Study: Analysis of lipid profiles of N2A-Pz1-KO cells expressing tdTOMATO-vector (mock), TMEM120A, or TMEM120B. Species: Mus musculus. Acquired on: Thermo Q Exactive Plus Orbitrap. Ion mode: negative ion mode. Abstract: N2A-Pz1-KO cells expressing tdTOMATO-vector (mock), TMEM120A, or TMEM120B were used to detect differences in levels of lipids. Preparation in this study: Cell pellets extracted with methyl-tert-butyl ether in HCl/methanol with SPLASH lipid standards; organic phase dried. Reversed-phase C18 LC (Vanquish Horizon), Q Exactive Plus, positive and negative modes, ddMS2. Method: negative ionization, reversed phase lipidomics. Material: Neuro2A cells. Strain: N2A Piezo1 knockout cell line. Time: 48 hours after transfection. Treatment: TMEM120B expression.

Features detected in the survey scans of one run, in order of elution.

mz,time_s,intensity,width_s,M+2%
893.626,806,3.3e5,6,14
876.636,806,2.9e5,12,20
764.516,806,2.8e5,6,-
832.570,806,2.4e5,11,-
846.343,806,1.9e5,8,-
1135.722,806,1.2e5,18,-
865.312,806,1.1e5,5,-
656.526,806,8.8e4,10,-
878.616,806,8.7e4,8,-
736.557,806,7.6e4,15,-
849.318,806,5.9e4,5,-
653.374,806,4.2e4,16,-
853.276,807,1.3e5,11,-
262.038,807,1.0e5,11,-
593.587,807,7.5e4,9,-
844.514,807,7.5e4,17,-
756.459,807,7.4e4,4,-
241.145,807,6.7e4,21,-
921.629,807,4.5e4,5,-
338.239,807,4.4e4,5,-
572.463,807,1.6e5,8,-
873.639,807,1.3e5,10,-
490.892,807,1.3e5,42,-
814.595,807,1.0e5,12,-
397.368,807,7.0e4,10,-
219.030,807,6.6e4,5,-
839.624,807,6.3e4,8,-
798.609,807,5.9e4,8,-
611.481,807,5.5e4,2,-
584.517,807,5.3e4,4,-
1040.829,807,5.1e4,8,-
624.485,807,5.1e4,3,-
502.419,808,2.0e5,9,-
586.488,808,1.4e5,11,-
823.570,808,1.3e5,11,-
812.585,808,1.1e5,10,-
949.602,808,8.7e4,9,-
492.889,808,6.9e4,27,-
658.409,808,5.0e4,7,-
271.228,808,4.1e4,5,-
792.534,808,3.1e5,13,-
903.599,808,2.2e5,11,-
854.269,808,1.1e5,14,-
750.511,808,9.7e4,15,-
843.555,808,9.3e4,10,-
477.358,808,7.7e4,10,-
298.156,808,6.8e4,6,-
959.649,808,5.3e4,5,-
561.466,808,4.5e4,5,-
675.499,809,2.7e5,13,-
217.035,809,1.4e5,7,-
797.606,809,1.3e5,9,-
900.636,809,1.1e5,11,-
263.034,809,7.3e4,10,-
608.393,809,6.6e4,12,-
279.164,809,5.5e4,3,-
928.609,809,5.2e4,6,-
583.514,810,2.2e5,11,-
305.023,810,1.5e5,6,-
948.599,810,1.5e5,11,-
508.341,810,1.4e5,7,-
886.582,810,1.4e5,10,-
439.379,810,1.3e5,15,-
567.356,810,1.1e5,8,-
477.372,810,9.9e4,8,-
899.605,810,9.4e4,11,-
753.577,810,9.4e4,11,-
558.364,810,7.1e4,7,-
780.534,810,6.2e4,10,-
612.521,810,5.6e4,6,-
479.024,810,4.9e4,5,-
828.577,810,3.0e5,11,-
621.583,810,2.6e5,9,-
219.027,810,2.4e5,9,-
796.513,810,2.1e5,10,-
464.335,810,1.9e5,6,-
820.512,810,1.9e5,10,-
816.294,810,1.8e5,9,-
586.375,810,1.7e5,6,-
326.187,810,1.5e5,10,-
426.877,810,1.4e5,18,-
580.364,810,1.4e5,8,-
563.371,810,1.2e5,8,-
855.247,810,1.1e5,9,-
693.455,810,1.1e5,11,-
834.588,810,1.0e5,13,-
267.144,810,9.5e4,8,-
519.364,810,9.4e4,6,-
521.360,810,9.2e4,6,-
720.483,810,9.1e4,13,-
585.379,810,8.1e4,8,-
630.382,810,7.9e4,5,-
534.363,810,7.9e4,6,-
618.378,810,5.9e4,6,-
261.042,810,5.7e4,8,-
218.031,811,3.0e5,9,-
266.151,811,2.0e5,12,-
312.172,811,1.6e5,18,-
787.578,811,1.5e5,10,-
721.290,811,1.4e5,6,-
